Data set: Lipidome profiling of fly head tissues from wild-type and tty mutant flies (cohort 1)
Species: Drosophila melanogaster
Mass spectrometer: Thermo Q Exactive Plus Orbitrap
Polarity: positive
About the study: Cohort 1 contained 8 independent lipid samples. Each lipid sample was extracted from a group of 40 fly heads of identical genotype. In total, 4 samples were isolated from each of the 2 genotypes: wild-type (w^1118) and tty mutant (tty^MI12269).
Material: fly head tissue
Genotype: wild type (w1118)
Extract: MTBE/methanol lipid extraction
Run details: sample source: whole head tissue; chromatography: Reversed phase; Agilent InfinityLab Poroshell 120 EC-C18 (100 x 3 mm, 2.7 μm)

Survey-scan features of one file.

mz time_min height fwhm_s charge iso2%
853.483 11.71 3.0e5 11 - -
372.257 11.71 1.9e5 12 - -
354.336 11.71 1.7e5 11 1 -
561.535 11.71 1.2e5 15 1 -
337.346 11.71 9.1e4 19 - -
836.528 11.71 8.0e4 13 - -
878.539 11.71 6.8e4 16 1 -
621.460 11.72 9.3e4 12 - -
567.380 11.72 9.1e4 11 1 -
518.358 11.72 6.8e4 13 - -
400.378 11.72 6.5e4 23 - -
798.587 11.73 5.0e4 9 - -
469.444 11.74 3.4e5 11 - -
355.357 11.74 6.0e4 12 - -
606.413 11.75 8.9e4 14 1 -
620.492 11.75 6.5e4 13 1 -
559.520 11.76 3.8e5 15 1 7
450.358 11.76 1.3e5 11 1 -
464.373 11.77 4.6e5 13 1 -
706.465 11.77 1.5e5 13 - -
324.326 11.77 2.4e5 13 - -
751.566 11.77 1.4e5 10 - -
383.315 11.78 2.2e5 13 - -
429.240 11.78 1.3e5 11 1 -
810.549 11.78 9.8e4 9 - -
423.308 11.78 7.7e4 7 - -
403.361 11.78 6.9e4 10 - -
521.456 11.79 3.3e5 18 1 -
778.463 11.79 3.0e5 9 1 -
422.326 11.79 1.7e5 12 - -
854.487 11.79 1.3e5 12 - -
784.511 11.79 5.4e4 12 - -
750.562 11.80 2.4e5 12 - -
572.476 11.80 1.6e5 16 - -
418.352 11.80 1.3e5 13 - -
851.465 11.80 9.5e4 8 - -
307.299 11.80 6.7e4 18 - -
783.924 11.80 6.5e4 7 2 -
711.500 11.80 6.1e4 14 - -
470.448 11.80 6.0e4 13 - -
365.303 11.81 5.7e5 7 1 -
430.389 11.81 1.4e5 11 1 -
603.449 11.81 1.2e5 13 - -
363.228 11.81 7.3e4 16 - -
381.276 11.81 6.2e4 7 - -
753.512 11.81 5.8e4 16 - -
800.444 11.81 5.5e4 8 - -
402.358 11.82 2.7e5 10 - -
783.574 11.82 8.7e4 6 1 -
704.531 11.82 7.8e4 9 - -
715.452 11.82 5.8e4 11 - -
574.377 11.82 5.0e4 11 - -
760.512 11.83 2.0e5 11 - -
397.346 11.83 1.3e5 12 - -
327.317 11.83 8.7e4 11 - -
360.347 11.83 8.3e4 10 - -
763.605 11.83 6.9e4 7 - -
325.329 11.83 6.5e4 10 - -
432.240 11.83 6.0e4 15 - -
845.458 11.83 5.6e4 5 - -
473.439 11.84 4.5e5 13 - -
409.271 11.84 1.4e5 9 - -
419.237 11.84 1.3e5 17 1 -
445.408 11.84 1.2e5 12 - -
465.242 11.84 9.6e4 10 - -
707.469 11.84 8.5e4 12 - -
375.289 11.84 6.1e4 37 - -
765.468 11.84 5.1e4 7 - -
547.520 11.84 4.6e5 12 - -
830.487 11.84 3.0e5 9 1 -
364.233 11.84 9.8e4 46 - -
374.363 11.84 8.7e4 14 - -
454.462 11.84 6.5e4 23 - -
384.319 11.84 5.6e4 15 - -
516.426 11.84 5.0e4 13 - -
710.497 11.85 1.3e5 10 - -
761.516 11.86 9.0e4 10 - -
474.443 11.86 7.7e4 10 - -
837.495 11.86 6.5e4 7 - -
373.322 11.87 4.2e5 12 - -
444.405 11.87 3.8e5 14 - -
901.481 11.87 2.5e5 6 1 23
826.535 11.87 2.5e5 10 - -
895.473 11.87 1.8e5 9 1 -
548.523 11.87 1.8e5 11 1 -
431.237 11.87 1.6e5 13 - -
788.507 11.87 1.6e5 12 1 -
447.232 11.87 8.6e4 11 1 -
810.490 11.87 7.6e4 11 1 -
838.523 11.88 2.1e5 11 1 15
902.575 11.88 9.2e4 12 1 -
714.506 11.88 7.7e4 12 - -
900.543 11.88 6.9e4 13 1 -
702.515 11.88 6.7e4 10 - -
343.321 11.90 9.0e4 11 - -
754.463 11.90 7.5e4 16 - -
682.486 11.90 6.1e4 8 - -
674.475 11.90 2.6e5 13 - -
365.341 11.90 1.3e5 17 - -
860.527 11.90 1.2e5 8 - -
